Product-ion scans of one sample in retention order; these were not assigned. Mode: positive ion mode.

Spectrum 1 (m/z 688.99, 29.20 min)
• 497.3718[0.242]
• 559.6624[0.230]
• 561.5854[0.375]
• 606.4880[0.258]
• 626.5536[0.219]
• 643.0400[0.241]
• 645.6619[0.219]
• 653.3055[0.208]
• 670.4324[0.539]
• 671.2994[1.000]

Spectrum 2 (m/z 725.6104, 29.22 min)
• 417.2405[0.069]
• 431.0580[1.000]
• 444.9175[0.102]
• 449.1226[0.133]
• 472.1702[0.098]
• 473.2773[0.086]
• 597.4135[0.095]
• 683.0208[0.070]
• 707.5511[0.186]
• 708.2381[0.066]

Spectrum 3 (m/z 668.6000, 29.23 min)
• 389.1223[0.262]
• 419.9407[0.164]
• 569.3990[0.146]
• 609.2651[0.137]
• 623.1022[0.194]
• 625.3292[0.276]
• 632.3881[0.408]
• 640.4358[0.279]
• 650.5402[1.000]
• 651.3962[0.457]

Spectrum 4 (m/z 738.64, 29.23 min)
• 346.4051[0.288]
• 551.4001[0.216]
• 589.6364[0.219]
• 591.7415[0.303]
• 692.1300[0.276]
• 694.1951[0.187]
• 695.4996[0.345]
• 720.4720[1.000]
• 721.2999[0.501]
• 721.8177[0.231]

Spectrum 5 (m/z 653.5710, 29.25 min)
• 201.0301[0.513]
• 359.1020[0.316]
• 383.3016[0.979]
• 389.3095[0.544]
• 401.2473[0.631]
• 528.2363[0.355]
• 565.2702[0.283]
• 626.2065[0.347]
• 636.2595[0.742]
• 636.9995[1.000]

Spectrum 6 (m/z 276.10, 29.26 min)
• 204.9926[0.133]
• 216.1057[0.204]
• 217.0950[0.192]
• 230.0738[0.173]
• 232.2175[0.190]
• 234.0613[0.134]
• 248.2123[0.211]
• 257.1590[0.130]
• 258.1047[1.000]
• 259.1650[0.154]

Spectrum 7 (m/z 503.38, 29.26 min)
• 192.9324[0.189]
• 207.0956[0.191]
• 445.2378[0.151]
• 457.2205[0.144]
• 459.3299[0.191]
• 460.2462[0.136]
• 475.2194[0.191]
• 485.1204[0.562]
• 486.2631[0.307]
• 487.1260[1.000]

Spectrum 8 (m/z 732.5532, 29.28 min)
• 402.4772[0.381]
• 476.8778[0.319]
• 567.3178[0.210]
• 594.4263[0.256]
• 631.2597[0.209]
• 672.2415[0.285]
• 686.5665[0.266]
• 696.5675[0.259]
• 713.5652[0.213]
• 714.3508[1.000]

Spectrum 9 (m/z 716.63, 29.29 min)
• 422.7162[0.268]
• 473.1726[0.499]
• 551.1244[0.500]
• 672.6232[0.988]
• 673.2968[0.335]
• 680.3474[0.694]
• 684.9562[0.323]
• 698.2911[1.000]
• 699.0638[0.599]
• 707.6651[0.307]

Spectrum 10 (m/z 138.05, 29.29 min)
• 55.9869[0.142]
• 81.9806[0.058]
• 95.9790[0.750]
• 96.9346[1.000]
• 108.9826[0.180]
• 110.0165[0.464]
• 111.1114[0.102]
• 119.8976[0.418]
• 121.1061[0.400]
• 122.9042[0.114]

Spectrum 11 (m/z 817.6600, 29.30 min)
• 425.3881[0.181]
• 471.1345[0.290]
• 487.2329[0.193]
• 499.4860[0.171]
• 535.5708[0.220]
• 670.0266[0.171]
• 748.7558[0.226]
• 759.6572[1.000]
• 771.4709[0.314]
• 775.3770[0.245]

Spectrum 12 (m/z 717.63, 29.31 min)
• 287.0021[0.299]
• 317.2023[0.257]
• 543.3372[0.268]
• 587.4521[0.372]
• 613.2475[0.583]
• 671.4803[0.271]
• 673.2823[0.627]
• 675.2932[0.295]
• 699.1682[1.000]
• 699.9354[0.833]

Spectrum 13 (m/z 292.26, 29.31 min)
• 219.0858[1.000]
• 232.1717[0.078]
• 247.1229[0.105]
• 248.1637[0.095]
• 250.1873[0.087]
• 251.0360[0.079]
• 264.1923[0.090]
• 274.1720[0.470]
• 275.1120[0.214]
• 277.2018[0.055]

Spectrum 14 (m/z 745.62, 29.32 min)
• 419.3321[0.322]
• 452.9380[0.374]
• 465.0775[0.385]
• 475.3816[0.360]
• 699.8696[0.416]
• 702.7748[0.412]
• 726.6986[0.374]
• 727.3395[1.000]
• 728.2024[0.526]
• 729.3359[0.431]

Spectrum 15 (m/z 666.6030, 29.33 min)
• 331.3061[0.256]
• 332.9291[0.213]
• 414.1034[0.262]
• 493.3253[0.231]
• 602.4786[0.307]
• 609.0422[0.229]
• 622.3036[0.273]
• 623.3385[0.306]
• 625.6577[0.313]
• 648.2875[1.000]

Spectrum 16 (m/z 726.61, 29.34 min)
• 373.1340[0.332]
• 391.2390[0.342]
• 431.0716[0.973]
• 431.8350[1.000]
• 432.3540[0.413]
• 435.1153[0.406]
• 523.4469[0.319]
• 683.4598[0.300]
• 684.2703[0.357]
• 708.5558[0.652]

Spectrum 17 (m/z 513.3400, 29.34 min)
• 241.0092[0.175]
• 295.0967[0.500]
• 441.2943[1.000]
• 442.1234[0.118]
• 451.1778[0.169]
• 467.1388[0.191]
• 469.0712[0.363]
• 485.2970[0.136]
• 495.1891[0.583]
• 496.2267[0.204]

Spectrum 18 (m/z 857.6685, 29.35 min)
• 459.4655[0.140]
• 487.2361[0.121]
• 535.2754[0.139]
• 725.4474[0.149]
• 757.4825[0.178]
• 773.2679[0.219]
• 811.5161[0.122]
• 815.4776[1.000]
• 839.0894[0.186]
• 840.4860[0.129]

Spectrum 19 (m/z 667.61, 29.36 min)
• 387.2506[0.478]
• 530.4655[0.485]
• 539.0961[0.618]
• 588.1722[0.541]
• 596.8759[0.477]
• 622.5427[0.538]
• 623.5062[1.000]
• 624.1139[0.493]
• 649.4116[0.874]
• 650.2736[0.754]

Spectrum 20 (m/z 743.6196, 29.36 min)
• 369.3127[0.133]
• 441.1752[0.099]
• 489.3636[0.153]
• 616.4798[0.109]
• 674.9207[0.089]
• 683.2831[0.177]
• 699.1808[0.211]
• 707.6645[0.093]
• 725.3937[1.000]
• 727.4402[0.105]

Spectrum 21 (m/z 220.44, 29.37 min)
• 162.0960[0.220]
• 177.0999[0.287]
• 178.1300[0.438]
• 179.0189[0.342]
• 192.0510[0.311]
• 193.0888[0.227]
• 202.0150[0.897]
• 203.0574[1.000]
• 204.0208[0.415]
• 205.0639[0.217]

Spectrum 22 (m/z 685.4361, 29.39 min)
• 525.3561[0.305]
• 526.3007[0.340]
• 578.5604[0.299]
• 586.1451[0.305]
• 625.5079[0.325]
• 639.4288[0.459]
• 641.3668[0.460]
• 643.0884[0.282]
• 666.5842[0.540]
• 667.2853[1.000]

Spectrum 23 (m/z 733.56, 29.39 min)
• 342.8083[0.706]
• 422.8233[0.563]
• 453.2664[0.742]
• 477.3300[0.586]
• 480.8185[0.504]
• 605.3412[0.978]
• 613.4579[0.753]
• 697.3818[1.000]
• 714.7982[0.475]
• 715.5810[0.535]

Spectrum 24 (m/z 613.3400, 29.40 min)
• 378.0047[0.146]
• 485.1329[0.161]
• 509.5139[0.171]
• 567.4824[0.193]
• 569.5591[0.270]
• 577.0765[0.192]
• 594.6797[0.342]
• 595.4487[1.000]
• 596.3859[0.168]
• 604.0376[0.208]

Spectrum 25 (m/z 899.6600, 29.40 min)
• 519.3928[0.286]
• 541.5174[0.296]
• 549.7445[0.394]
• 727.5082[0.380]
• 753.8818[0.297]
• 771.3070[0.663]
• 809.5810[0.594]
• 837.1445[0.449]
• 856.6397[0.424]
• 881.5862[1.000]

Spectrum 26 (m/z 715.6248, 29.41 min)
• 334.0471[0.184]
• 569.3223[0.194]
• 587.1835[0.272]
• 595.5019[0.265]
• 613.9766[0.234]
• 635.6226[0.177]
• 669.3710[0.305]
• 671.6199[0.275]
• 697.3351[1.000]
• 698.2922[0.238]

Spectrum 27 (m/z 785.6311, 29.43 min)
• 572.4230[0.227]
• 583.8491[0.304]
• 663.5096[1.000]
• 670.5134[0.263]
• 683.3888[0.304]
• 684.3698[0.691]
• 728.8259[0.403]
• 743.4448[0.204]
• 744.3039[0.661]
• 759.0399[0.227]

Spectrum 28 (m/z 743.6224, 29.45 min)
• 419.4200[0.500]
• 445.3293[0.425]
• 463.2309[0.400]
• 594.7302[0.365]
• 664.3688[0.503]
• 697.7729[0.489]
• 701.3418[0.485]
• 708.6458[0.453]
• 725.9715[0.380]
• 726.5705[1.000]

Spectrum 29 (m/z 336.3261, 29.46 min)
• 276.1159[0.142]
• 277.0491[0.146]
• 290.2249[0.128]
• 292.2352[0.100]
• 294.1936[0.197]
• 301.1261[0.439]
• 304.0899[0.101]
• 308.1965[0.273]
• 318.1270[0.708]
• 319.2398[1.000]

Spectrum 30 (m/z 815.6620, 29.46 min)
• 301.1114[0.248]
• 413.2962[0.153]
• 457.9544[0.165]
• 503.1259[0.156]
• 726.3375[0.198]
• 748.9602[0.380]
• 757.4501[0.239]
• 758.6697[1.000]
• 772.3535[0.208]
• 774.2141[0.422]

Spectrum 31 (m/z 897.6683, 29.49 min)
• 372.3235[0.456]
• 491.8126[0.513]
• 494.3349[0.615]
• 499.4576[0.741]
• 551.0812[0.552]
• 660.4685[0.521]
• 822.3484[0.533]
• 823.1481[0.626]
• 851.5669[1.000]
• 862.9359[0.440]

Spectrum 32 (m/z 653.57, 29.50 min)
• 332.9520[0.168]
• 383.1431[0.361]
• 528.4998[0.153]
• 565.4470[0.190]
• 595.4182[0.165]
• 607.3707[0.188]
• 609.3128[0.161]
• 610.3549[0.245]
• 635.2402[1.000]
• 636.3362[0.486]

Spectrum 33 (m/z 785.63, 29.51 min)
• 381.1233[0.301]
• 683.1691[0.444]
• 701.3501[0.383]
• 713.6059[0.228]
• 725.4827[0.236]
• 727.6680[0.908]
• 741.9109[0.284]
• 743.3912[0.977]
• 757.7161[0.323]
• 767.4641[1.000]

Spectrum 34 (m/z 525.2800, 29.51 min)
• 371.3536[0.150]
• 467.1502[0.173]
• 470.4679[0.127]
• 479.1282[0.188]
• 480.2117[0.139]
• 481.2407[0.429]
• 497.2021[0.248]
• 506.5172[0.170]
• 507.2656[1.000]
• 508.2231[0.225]

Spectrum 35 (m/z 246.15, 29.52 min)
• 187.0021[0.171]
• 187.9996[0.163]
• 200.0531[0.204]
• 202.0531[0.285]
• 204.1966[0.331]
• 205.0551[0.212]
• 217.0699[0.164]
• 218.2093[0.341]
• 228.1399[1.000]
• 229.0874[0.294]

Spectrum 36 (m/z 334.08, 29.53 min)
• 272.0021[0.230]
• 288.1399[0.342]
• 289.0710[0.167]
• 290.1385[0.186]
• 291.1082[0.148]
• 305.0820[0.160]
• 306.1391[0.295]
• 315.1558[0.657]
• 316.1528[1.000]
• 317.0457[0.194]

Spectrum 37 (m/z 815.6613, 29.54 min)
• 443.3000[0.189]
• 668.9993[0.128]
• 725.4993[0.309]
• 755.6553[0.132]
• 756.6945[0.196]
• 757.4938[1.000]
• 771.4969[0.250]
• 773.4679[0.339]
• 797.2743[0.372]
• 797.7930[0.251]

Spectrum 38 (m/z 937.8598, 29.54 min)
• 437.2720[0.339]
• 506.0127[0.377]
• 571.4644[0.625]
• 574.1720[0.337]
• 589.2586[0.259]
• 624.4286[0.339]
• 809.4192[0.820]
• 879.6818[0.288]
• 900.9624[1.000]
• 902.4113[0.326]

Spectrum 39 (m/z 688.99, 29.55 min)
• 382.2337[0.299]
• 501.3688[0.295]
• 561.2015[0.607]
• 575.4866[0.388]
• 629.3235[0.437]
• 631.3765[0.322]
• 645.1556[0.458]
• 653.4622[0.692]
• 670.2879[0.674]
• 671.2368[1.000]

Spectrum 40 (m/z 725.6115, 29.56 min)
• 423.4138[0.067]
• 431.1581[1.000]
• 445.3848[0.099]
• 449.1684[0.166]
• 473.1611[0.091]
• 637.3934[0.078]
• 667.4210[0.093]
• 680.5453[0.128]
• 683.2642[0.112]
• 707.2041[0.233]

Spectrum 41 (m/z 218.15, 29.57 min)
• 136.1380[0.154]
• 148.0979[0.254]
• 162.0900[0.441]
• 174.9870[0.474]
• 176.1282[0.662]
• 176.9676[0.472]
• 190.0664[0.563]
• 200.0964[1.000]
• 201.0262[0.457]
• 202.9874[0.449]

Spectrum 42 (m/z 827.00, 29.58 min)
• 341.2320[0.381]
• 437.2798[0.375]
• 439.0231[0.486]
• 463.9919[0.410]
• 502.0258[0.685]
• 699.4763[0.597]
• 781.6362[0.587]
• 807.9488[0.585]
• 808.5584[1.000]
• 809.2198[0.822]

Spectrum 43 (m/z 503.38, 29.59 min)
• 193.0207[0.266]
• 318.1370[0.153]
• 403.2014[0.162]
• 445.1412[0.221]
• 459.0526[0.213]
• 467.2712[0.169]
• 475.1157[0.138]
• 485.1536[0.405]
• 486.1394[0.188]
• 487.1695[1.000]

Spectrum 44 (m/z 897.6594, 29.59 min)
• 461.0693[0.405]
• 524.2325[0.356]
• 537.1190[0.498]
• 553.0063[0.421]
• 603.1853[0.351]
• 737.2542[0.318]
• 829.5885[0.559]
• 851.3409[0.663]
• 853.6517[0.512]
• 879.2003[1.000]

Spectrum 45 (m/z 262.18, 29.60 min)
• 189.0612[0.101]
• 190.0626[0.118]
• 202.1496[0.172]
• 216.1117[0.224]
• 217.0793[0.100]
• 220.1012[0.152]
• 232.1918[0.100]
• 234.2327[0.177]
• 244.1346[1.000]
• 245.1395[0.262]

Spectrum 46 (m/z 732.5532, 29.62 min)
• 404.3792[0.604]
• 410.2281[0.537]
• 497.4883[0.414]
• 547.7673[0.401]
• 587.2969[0.483]
• 588.0621[0.450]
• 630.5505[0.558]
• 660.2948[0.464]
• 704.5112[1.000]
• 714.4326[0.657]

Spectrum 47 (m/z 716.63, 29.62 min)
• 271.1010[0.532]
• 331.3204[0.668]
• 443.2549[0.733]
• 539.4588[0.536]
• 627.0881[0.555]
• 672.1889[1.000]
• 672.8992[0.532]
• 681.3759[0.699]
• 689.4557[0.548]
• 698.3074[0.969]

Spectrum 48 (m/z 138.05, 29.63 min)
• 56.0240[0.118]
• 58.0365[0.055]
• 96.0742[0.501]
• 96.9107[1.000]
• 109.9701[0.632]
• 110.9656[0.207]
• 120.0567[0.125]
• 120.8746[0.427]
• 123.1133[0.105]
• 124.0704[0.165]

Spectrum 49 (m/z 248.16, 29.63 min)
• 189.1759[0.158]
• 190.1605[0.140]
• 203.1592[0.135]
• 204.1760[0.117]
• 205.0950[0.211]
• 205.9040[0.236]
• 220.1021[0.216]
• 230.0355[1.000]
• 230.9480[0.395]
• 232.9821[0.125]

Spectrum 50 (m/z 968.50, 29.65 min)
• 333.2365[0.425]
• 344.3293[0.437]
• 514.3194[0.908]
• 550.0599[0.400]
• 644.1172[0.453]
• 771.8737[1.000]
• 788.3107[0.478]
• 828.4909[0.465]
• 924.4979[0.389]
• 949.9481[0.524]

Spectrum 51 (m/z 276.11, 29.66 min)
• 216.1792[0.205]
• 218.2047[0.191]
• 230.1372[0.216]
• 232.1329[0.217]
• 234.2556[0.343]
• 246.1738[0.133]
• 248.2896[0.158]
• 258.1277[1.000]
• 258.9666[0.144]
• 261.2600[0.150]

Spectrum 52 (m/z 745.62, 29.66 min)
• 397.1869[0.293]
• 519.6873[0.169]
• 601.3528[0.214]
• 691.4076[0.163]
• 702.3395[0.233]
• 710.3264[0.169]
• 715.1386[0.190]
• 722.9720[0.263]
• 727.3317[1.000]
• 728.4587[0.227]

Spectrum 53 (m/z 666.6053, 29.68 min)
• 397.2057[0.768]
• 497.3335[0.406]
• 515.6235[0.428]
• 538.2681[0.500]
• 621.3671[0.559]
• 622.4135[0.995]
• 623.3871[0.998]
• 639.5740[0.463]
• 648.7278[1.000]
• 649.2689[0.710]

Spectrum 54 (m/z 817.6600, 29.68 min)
• 329.3372[0.982]
• 441.7787[1.000]
• 523.0664[0.670]
• 567.9453[0.620]
• 629.2766[0.549]
• 643.3804[0.554]
• 666.0714[0.532]
• 749.0880[0.697]
• 759.4675[0.998]
• 799.1653[0.838]

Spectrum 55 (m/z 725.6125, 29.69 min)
• 431.0725[0.842]
• 432.0389[1.000]
• 441.0806[0.217]
• 449.2313[0.283]
• 474.4326[0.217]
• 553.5972[0.225]
• 620.9505[0.361]
• 683.4829[0.219]
• 684.3483[0.293]
• 708.1513[0.638]

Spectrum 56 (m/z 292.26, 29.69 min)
• 219.1343[1.000]
• 234.2448[0.069]
• 246.2563[0.070]
• 248.2830[0.048]
• 248.9977[0.054]
• 250.0367[0.062]
• 264.0830[0.094]
• 265.1313[0.054]
• 274.1131[0.385]
• 275.1581[0.182]

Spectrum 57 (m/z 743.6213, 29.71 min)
• 423.1311[0.235]
• 489.4400[0.187]
• 613.3212[0.285]
• 615.3483[0.250]
• 648.4029[0.149]
• 675.5143[0.229]
• 685.3431[0.300]
• 699.1492[0.175]
• 725.3581[1.000]
• 727.3742[0.161]

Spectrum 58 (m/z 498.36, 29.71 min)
• 353.2205[0.181]
• 437.7158[0.152]
• 438.3254[1.000]
• 440.3318[0.142]
• 452.3377[0.157]
• 466.1168[0.208]
• 470.1916[0.263]
• 480.1971[0.785]
• 481.2834[0.203]
• 483.2312[0.146]

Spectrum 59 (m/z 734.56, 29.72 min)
• 368.1779[0.532]
• 372.0412[0.298]
• 419.4494[0.467]
• 455.0465[0.447]
• 598.4014[0.417]
• 603.3361[0.676]
• 691.2341[0.333]
• 699.3440[0.383]
• 706.5168[0.417]
• 716.4470[1.000]

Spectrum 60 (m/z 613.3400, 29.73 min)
• 329.9351[0.117]
• 371.1534[0.205]
• 437.1652[0.131]
• 528.0923[0.119]
• 567.2586[0.355]
• 569.3322[0.200]
• 570.2908[0.150]
• 594.4099[0.223]
• 595.3112[1.000]
• 596.3349[0.261]

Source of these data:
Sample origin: Ircinia campana
Mass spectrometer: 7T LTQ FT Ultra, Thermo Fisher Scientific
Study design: Dissolved organic matter in reef seawater was profiled to test how sponge metabolism changes its composition. Seawater entering (inhalant) and exiting (exhalent) two Caribbean sponge species was compared with off reef seawater.
Treatment: exhalent seawater
Setting: near-shore hard bottom reef
Method: reverse phase LC, positive ESI, FT-ICR
Material: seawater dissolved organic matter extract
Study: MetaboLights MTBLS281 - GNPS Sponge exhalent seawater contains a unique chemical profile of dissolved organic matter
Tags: Coral reef sea water
Repository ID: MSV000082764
